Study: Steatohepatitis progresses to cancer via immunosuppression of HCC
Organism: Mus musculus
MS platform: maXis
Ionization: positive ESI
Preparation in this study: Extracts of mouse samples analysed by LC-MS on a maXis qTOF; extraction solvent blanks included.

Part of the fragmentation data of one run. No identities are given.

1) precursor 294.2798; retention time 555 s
s, over 50%: [294.2818]
m, 15 to 50%: [142.1259]
w, up to 15%: [75.0419 83.0794 93.0653 97.0935 100.0784 107.0866 114.0932 117.0585 125.0945 143.1040 147.1152 151.0978 170.1576 177.1631 181.1625 199.1411 203.1852 208.1391 225.1585 228.1638 241.1937 245.2296 263.2328 271.2379 278.2477 280.2354]

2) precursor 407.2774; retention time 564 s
s, over 50%: [407.2763]
w, up to 15%: [81.0700 97.1021 123.0454 142.0910 163.1366 171.1086 173.1270 175.1455 186.1422 196.1148 212.1067 269.2246 280.2066 283.0891 308.2090 335.1914 336.2021 363.3089 386.7926 387.2498 389.3032 393.3175 396.2599 405.2161 405.2669 405.3051 405.3459]

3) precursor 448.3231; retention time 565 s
s, over 50%: [121.0645 448.3186]
m, 15 to 50%: [138.0952 151.0748 155.0101 165.0883 175.1523 182.0814 189.1268 431.2729 445.2690 446.2899]
w, up to 15%: [93.0731 136.0733 140.1019 165.1813 173.1327 197.0779 202.1167 222.1525 230.1273 247.2411 281.1464 311.2299 360.2726 372.3050 409.2449 430.3443]

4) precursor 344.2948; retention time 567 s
s, over 50%: [81.0688 93.0674 114.0921 119.0863 128.1059 133.1018 147.1162 161.1334 203.1469 342.2843]
m, 15 to 50%: [95.0843 107.0867 111.1173 121.0986 130.0802 136.1225 145.0566 149.1375 157.1017 162.1023 165.1618 172.9427 187.1563 233.0856 234.1787 276.2809 289.1433 331.2214]

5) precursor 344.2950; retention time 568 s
s, over 50%: [75.0431 83.0848 85.0647 91.0550 94.0724 119.0842 131.0859 133.1039 147.1155 155.0875 161.9678 163.1262 171.1167 173.1338 175.1513 186.1336 308.2668 342.2919 342.3481]
m, 15 to 50%: [79.0531 121.0986 145.1000 149.1383 161.1302 189.1284 190.0393 197.1695 200.1412]

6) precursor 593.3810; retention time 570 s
s, over 50%: [593.3814]
m, 15 to 50%: [97.0240]
w, up to 15%: [86.0984 137.0596 184.0732 213.1282 231.1308 253.0982 273.1840 283.2224 285.1352 300.2588 321.0731 331.2056 349.3242 355.1783 364.2752 401.7117 409.3308 412.3622 475.3643 537.8688 590.3513 590.4067 590.4655 591.3558 591.3816 591.4598]

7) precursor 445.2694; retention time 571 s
s, over 50%: [443.3134 445.2708]
w, up to 15%: [118.0854 119.0828 121.0612 127.0585 128.0670 145.1033 148.9933 149.0560 151.0754 165.0974 195.1059 201.1649 205.0225 220.1301 262.1900 303.2468 313.1478 337.2772 372.1881 390.3101 425.3369 425.3808 427.3565 434.1895 442.2831 443.1892]

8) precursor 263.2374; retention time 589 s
s, over 50%: [263.2397]
m, 15 to 50%: [245.2265]
w, up to 15%: [81.0698 83.0860 91.0547 93.0730 95.0832 105.0661 107.0875 109.1038 119.0865 121.1017 123.1163 136.1188 147.1173 149.1325 151.1476 161.1308 163.1465 165.1658 167.1811 177.1663 179.1825 209.1199 219.2210 227.1492 245.1947 246.2336]

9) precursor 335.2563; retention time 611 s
s, over 50%: [335.2581]
m, 15 to 50%: [333.2914]
w, up to 15%: [85.0331 95.0859 109.1029 121.1040 123.0370 128.9478 156.1460 159.1027 170.1303 176.0450 177.1229 185.1305 192.8314 195.1299 195.8681 196.1439 210.1826 226.2603 277.2100 286.2134 292.2057 315.2860 324.2175 333.2057]

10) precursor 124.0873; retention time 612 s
s, over 50%: [124.0878]
w, up to 15%: [123.0569 123.0899 123.1178 124.0387]

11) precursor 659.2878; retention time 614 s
s, over 50%: [659.2867]
w, up to 15%: [140.0665 184.0749 194.1316 218.1951 219.1846 275.1656 298.1668 325.2973 339.2873 340.2859 341.2862 347.2567 349.2780 353.2829 355.2674 379.2534 384.1495 445.4207 495.2682 506.2384 523.4724 569.5208 615.4905 641.5247 655.4978 656.4534 657.4567]

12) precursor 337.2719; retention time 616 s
s, over 50%: [337.2726]
m, 15 to 50%: [335.2556]
w, up to 15%: [81.0728 83.0810 95.0856 96.0903 127.1531 149.0146 165.1630 172.1499 173.1006 220.1333 241.2002 245.2293 255.2696 256.2235 256.8308 259.2488 271.2406 289.2483 294.2364 297.1556 298.3088 299.2227 313.2018 321.3210 331.2133 335.3102]

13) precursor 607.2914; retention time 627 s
s, over 50%: [607.2918]
w, up to 15%: [104.1084 184.0747 216.1408 339.2204 431.1925 433.2062 434.2495 435.2576 445.2053 446.2104 447.2184 448.2251 460.2245 461.2352 462.2352 477.2185 489.2664 506.2219 519.2402 533.2527 534.2646 535.2711 536.2701 604.4437 605.3772 605.4087 605.4749]

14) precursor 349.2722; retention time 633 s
s, over 50%: [349.2716]
w, up to 15%: [347.2553]

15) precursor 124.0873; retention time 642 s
s, over 50%: [124.0882]
m, 15 to 50%: [123.0915]
w, up to 15%: [124.0395]

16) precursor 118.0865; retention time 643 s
s, over 50%: [118.0873]
w, up to 15%: [112.9589]

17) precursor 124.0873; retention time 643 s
s, over 50%: [124.0863]
w, up to 15%: [83.0598]

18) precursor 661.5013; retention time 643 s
s, over 50%: [661.5001]
m, 15 to 50%: [337.2357 627.4905 659.4819]
w, up to 15%: [95.0871 117.0907 135.1191 159.1165 247.1685 252.2697 261.1760 309.1616 335.3066 338.2420 347.2615 347.3634 355.2626 356.2494 382.2185 388.2536 495.2661 524.5034 628.5026 629.5022 640.4365 658.4828 659.3408 659.4208]

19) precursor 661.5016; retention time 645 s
s, over 50%: [337.2358 661.5006]
w, up to 15%: [234.1561 241.1933 300.2010 337.1545 338.2392 339.2479 347.2568 348.2548 355.2592 356.2663 373.2750 392.3537 409.3354 438.3601 495.2736 520.4747 524.5017 621.7930 627.4992 657.4810 658.4682 659.3617 659.3903 659.4438 659.4853 659.5475]

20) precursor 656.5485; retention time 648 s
s, over 50%: [337.2365]
m, 15 to 50%: [279.2325 347.2539]
w, up to 15%: [95.0851 97.1000 123.1184 133.0987 135.0815 137.0951 159.1373 165.1295 169.1209 173.1162 216.0631 261.2290 263.1229 280.2364 297.2385 298.2469 307.2610 315.2505 325.2714 326.2817 338.2387 361.2280 621.5154 653.4315 654.4894]

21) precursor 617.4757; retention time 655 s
s, over 50%: [615.4586 617.4750]
w, up to 15%: [94.0745 95.0490 97.1025 144.0874 149.0546 149.0923 160.0649 169.1028 172.0693 184.0734 195.1439 199.1459 204.0950 230.1209 319.2214 321.2451 337.2378 365.3235 382.2101 383.3851 409.2803 602.4443 614.4069 614.4438 615.3354 615.5473]

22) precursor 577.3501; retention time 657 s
s, over 50%: [577.3506]
w, up to 15%: [95.0852 123.1162 135.1174 153.1269 178.0978 184.0706 202.0615 243.2081 252.2659 279.2398 312.2555 335.2439 380.7851 417.3755 449.3216 527.3173 547.3754 550.3732 558.4619 559.4868 560.3820 574.3320 574.4044 575.0722 575.3364 575.3831 575.4663]

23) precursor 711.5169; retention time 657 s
s, over 50%: [711.5166]
w, up to 15%: [121.1010 184.0766 193.1926 239.1838 261.1552 296.3027 306.2781 321.2408 322.2405 357.2783 379.2593 398.6788 415.2848 472.3887 538.5074 569.5269 570.5311 575.4974 589.4581 708.4515 708.4909 708.9667 709.1387 709.1643 709.4467 709.5037 709.5569]

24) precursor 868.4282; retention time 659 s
s, over 50%: [868.4272]
w, up to 15%: [501.3669 502.3827 503.3528 561.3887 562.3916 563.3718 564.3754 605.3740 606.3943 622.4115 623.4074 624.3938 625.3894 668.3788 669.3832 684.4064 685.4001 745.4069 746.4156 806.4286 807.4321 808.4313 824.4384 825.4454 826.4355 850.4116 851.4249]

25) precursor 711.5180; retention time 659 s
s, over 50%: [711.5176]
w, up to 15%: [95.0565 118.0883 133.0988 145.0974 149.1080 159.1143 184.0718 215.0537 263.2424 282.2831 300.2850 301.2160 306.2818 321.2336 389.1208 413.2223 550.5266 565.3676 568.5328 569.5266 694.5430 707.5106 708.5148 709.1385 709.4086 709.5004 709.5494]

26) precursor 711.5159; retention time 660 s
s, over 50%: [711.5187]
w, up to 15%: [111.0825 184.0748 192.0863 199.1404 201.1205 213.1004 271.2349 275.2009 297.8486 306.2788 314.2685 341.2087 343.2003 355.2629 413.2696 488.1982 490.7642 538.5273 550.5187 568.5328 568.8361 657.4425 691.0223 708.4055 708.5114 709.4725 709.5132]

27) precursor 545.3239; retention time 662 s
s, over 50%: [545.3239]
w, up to 15%: [86.0952 116.0723 136.0826 165.0934 175.1322 183.1182 187.0916 202.1239 205.0586 205.1163 207.0753 232.1274 242.1598 254.1558 257.0786 308.2013 317.2155 370.1595 378.7587 404.1700 455.7139 520.1462 528.4645 542.3628 542.4265 543.3015 543.3985]

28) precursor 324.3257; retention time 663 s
s, over 50%: [324.3262]
w, up to 15%: [107.0870 121.0989 125.0992 128.1025 142.1202 143.1057 147.1180 149.1305 151.0804 173.9746 184.1670 214.1013 217.1525 225.1700 231.1540 238.1003 254.2378 255.0920 259.2089 268.2563 277.1729 278.2236 281.9042 307.3188 310.3071]

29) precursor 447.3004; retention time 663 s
s, over 50%: [447.3017]
m, 15 to 50%: [165.0913 230.1565 428.3643]
w, up to 15%: [104.0564 159.0920 177.0896 183.0432 187.0994 188.0946 202.1226 203.1188 216.1372 231.1494 232.1526 275.1967 375.2290 386.2113 389.2226 391.2341 415.2579 427.3655 429.3707 430.2708 430.3747 431.2690 445.2634 445.3608]

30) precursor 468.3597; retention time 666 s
s, over 50%: [468.3618]
m, 15 to 50%: [184.9425 195.8015 248.1107 371.1920 465.3289 465.3781 466.3755]
w, up to 15%: [86.1046 123.1188 167.0963 169.0143 171.0626 184.0609 184.0732 188.1050 217.1292 225.0940 249.0812 250.1100 251.0561 302.6915 314.2378 373.2298 414.3435 421.2489 429.3291 455.3692]

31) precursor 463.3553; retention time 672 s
s, over 50%: [463.3536]
w, up to 15%: [82.0586 95.0853 118.0858 123.0460 129.0731 137.0671 141.0565 162.0884 184.0735 199.0301 200.1226 202.0278 202.1295 213.9765 216.1479 225.1280 269.2303 305.2926 322.2098 361.1660 364.1583 405.1448 407.8120 460.3481 460.4221 461.2683 461.3214]

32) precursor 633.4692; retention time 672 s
s, over 50%: [633.4683]
m, 15 to 50%: [494.4945 631.4541]
w, up to 15%: [101.0730 124.9464 133.1008 141.0930 144.0802 161.1203 177.1177 233.1583 240.1265 242.2505 275.1491 277.2150 286.3161 350.1520 355.2590 363.2476 461.3662 493.4314 495.5054 526.6736 590.6715 630.4448 630.5109 631.2816 631.3937]

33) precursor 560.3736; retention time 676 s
s, over 50%: [232.1346 560.3734]
m, 15 to 50%: [282.1920 310.1739 342.2064 370.2085 558.3784]
w, up to 15%: [95.0873 168.0877 176.1142 186.0924 204.1002 216.1390 237.1168 239.1272 267.1559 269.2324 271.0464 279.1276 343.2167 352.2673 429.3734 500.2741 528.4510 546.3583 557.3834 557.4411 557.8860]

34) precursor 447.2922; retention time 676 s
s, over 50%: [165.0920 447.2939]
m, 15 to 50%: [428.3692]
w, up to 15%: [81.0699 95.0849 103.0519 123.0427 124.0529 137.0962 155.0094 164.0796 166.0939 167.0973 174.0868 202.1215 203.1121 216.1309 230.1521 231.1464 255.1036 337.2787 361.1916 389.2204 427.3578 432.2735 445.2598 445.3309 445.3741]

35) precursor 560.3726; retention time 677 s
s, over 50%: [232.1331 282.1844 560.3752]
m, 15 to 50%: [165.0903 198.0915 214.1203 218.1211 269.2334 271.0584 284.1692 342.2106 343.2063 370.2002 429.3813 461.4096 517.2872 557.3780 557.4177 558.2985 558.3853 558.4796]
w, up to 15%: [137.0846 268.1419 277.1181 482.2567 505.4356 510.2919 548.8530]

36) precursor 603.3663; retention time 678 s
s, over 50%: [603.3655]
w, up to 15%: [163.0857 171.0747 230.1494 260.2101 269.2203 308.2199 351.8301 418.2611 433.9174 445.1961 460.2223 483.8504 520.2590 531.3600 532.6305 540.4752 547.2744 548.2755 571.9480 579.2994 584.4192 584.4927 594.3307 600.4519 601.3662 601.4317 601.4840]

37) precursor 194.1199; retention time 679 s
s, over 50%: [135.0465 194.1175]
w, up to 15%: [150.0538 150.0911 165.0689]

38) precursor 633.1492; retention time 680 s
s, over 50%: [633.1518]
w, up to 15%: [149.1361 155.1129 216.1371 225.0504 255.1812 263.3168 283.2657 293.1794 357.2217 358.0611 359.0603 371.1000 373.0971 374.1001 375.0922 447.1176 494.4903 495.4933 612.3898 616.5118 629.4550 630.2750 630.3258 630.4669 631.3370 631.4562 631.5384]

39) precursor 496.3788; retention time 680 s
s, over 50%: [496.3805]
m, 15 to 50%: [494.5691]
w, up to 15%: [150.0651 169.0321 171.1090 173.1349 184.0730 187.1037 196.1110 202.1257 203.1332 214.2165 218.1541 226.1223 228.1423 255.1638 300.2289 310.2129 328.2541 353.2582 354.2333 373.2565 436.3206 451.2452 452.3247 454.3382 460.3922 494.3644]

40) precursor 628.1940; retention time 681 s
s, over 50%: [223.0612 355.0712 371.1015]
m, 15 to 50%: [101.0727 216.1406 225.0460 285.0056 297.0797 299.0641 356.0661 429.0934 445.1284 625.4186 625.4982 625.5106 626.4433]
w, up to 15%: [123.1221 132.0891 224.0672 248.2227 265.0101 266.9971 281.0495 298.0917 357.0679 372.1021 624.5648 626.5083]

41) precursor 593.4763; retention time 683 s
s, over 50%: [593.4727]
w, up to 15%: [85.0630 105.0690 111.0617 113.0464 146.8414 165.1635 184.0730 185.1319 202.1213 239.0925 257.2379 261.1257 295.2375 321.2396 337.2376 355.0685 465.3514 491.2747 528.0253 551.3752 568.3999 574.5283 577.4752 590.3835 590.4536 591.4194 591.4594]

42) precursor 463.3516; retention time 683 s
s, over 50%: [463.3569]
w, up to 15%: [135.1119 137.1315 143.0860 152.1099 188.0425 191.1756 194.1242 221.1169 233.7439 243.1943 244.1781 297.0832 351.3134 369.3877 372.2693 387.2929 401.3460 415.2951 418.3170 419.9847 424.3779 433.3442 435.3497 445.3131 456.7548 461.3277 461.3704]

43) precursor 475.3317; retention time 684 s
s, over 50%: [258.1853]
m, 15 to 50%: [473.3010]
w, up to 15%: [81.0354 121.1067 155.0691 163.1093 173.0841 186.0946 187.0988 188.0939 198.0915 200.1111 208.0117 214.1241 215.1285 216.1364 228.1385 229.1424 242.1571 258.1068 258.1502 258.2638 259.1877 292.1658 386.1979 448.3296 469.1513 473.3554]

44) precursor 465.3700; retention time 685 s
s, over 50%: [465.3705]
m, 15 to 50%: [463.3538]
w, up to 15%: [91.0404 109.1005 132.9689 133.0853 138.9828 165.0937 172.1148 175.1540 177.1555 184.0827 187.0147 188.0741 189.0034 196.0897 199.0256 204.1114 204.1455 215.1744 225.8576 312.1533 355.2543 433.3157 433.3667 447.3090 449.3134 463.8412]

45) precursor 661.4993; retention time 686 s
s, over 50%: [661.5006]
w, up to 15%: [104.0700 121.0999 149.1007 204.1184 209.1360 220.1790 247.2142 255.2122 261.2210 337.2377 347.2460 364.2747 381.2524 383.1422 454.2305 485.3228 515.3656 519.4721 538.3488 551.3141 551.3859 658.3947 658.4748 658.5343 659.0798 659.4268 659.4872]

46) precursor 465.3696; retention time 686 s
s, over 50%: [465.3708]
m, 15 to 50%: [463.3543]
w, up to 15%: [111.0817 117.9370 123.0463 135.1167 140.1051 145.0993 175.1448 181.0671 183.1180 221.1436 224.9081 226.1262 268.1741 307.1345 317.7979 357.1679 415.7490 432.3856 434.3622 435.3555 457.0202 461.4045 462.3204 462.3495 463.3174 463.4299]

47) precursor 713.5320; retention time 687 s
s, over 50%: [713.5298]
w, up to 15%: [135.1184 155.0137 159.1191 163.1442 171.1153 185.1320 204.1179 282.2833 304.2527 306.2761 307.2871 313.1968 313.2848 378.1968 386.1776 413.2565 470.3202 493.8908 540.2720 576.5408 643.4160 673.5176 694.5211 695.4312 709.5016 710.5093 711.4982]

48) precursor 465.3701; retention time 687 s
s, over 50%: [465.3705]
m, 15 to 50%: [463.3543]
w, up to 15%: [109.1094 111.1084 153.0608 155.0085 175.1346 189.1659 217.1507 227.0954 231.1413 259.1622 268.1736 284.2030 298.0791 302.1729 356.2603 392.3067 430.2961 431.1320 435.3539 436.3573 436.3839 445.3686 447.2846 447.3488 447.3747 463.2665]

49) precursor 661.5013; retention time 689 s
s, over 50%: [661.5013]
w, up to 15%: [115.9631 245.1738 250.1197 290.1999 299.2596 300.1167 339.2885 355.2671 381.2487 388.1760 431.3584 433.3878 447.3057 458.2903 500.5006 522.4818 566.5480 567.5474 641.4359 641.4702 642.5042 644.4936 651.4816 658.4084 658.4745 659.3932 659.4855]

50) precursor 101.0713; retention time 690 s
s, over 50%: [101.0703]
m, 15 to 50%: [89.0021]

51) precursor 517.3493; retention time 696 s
s, over 50%: [517.3496]
w, up to 15%: [99.1132 119.0494 160.1223 165.0931 169.0031 189.1505 211.1201 217.1432 248.0876 252.1344 301.1575 303.2534 324.2768 329.3255 357.0479 357.3094 375.2337 401.3015 430.2612 444.3779 457.3306 468.3476 470.2274 499.4015 514.3662 515.3421 515.3727]
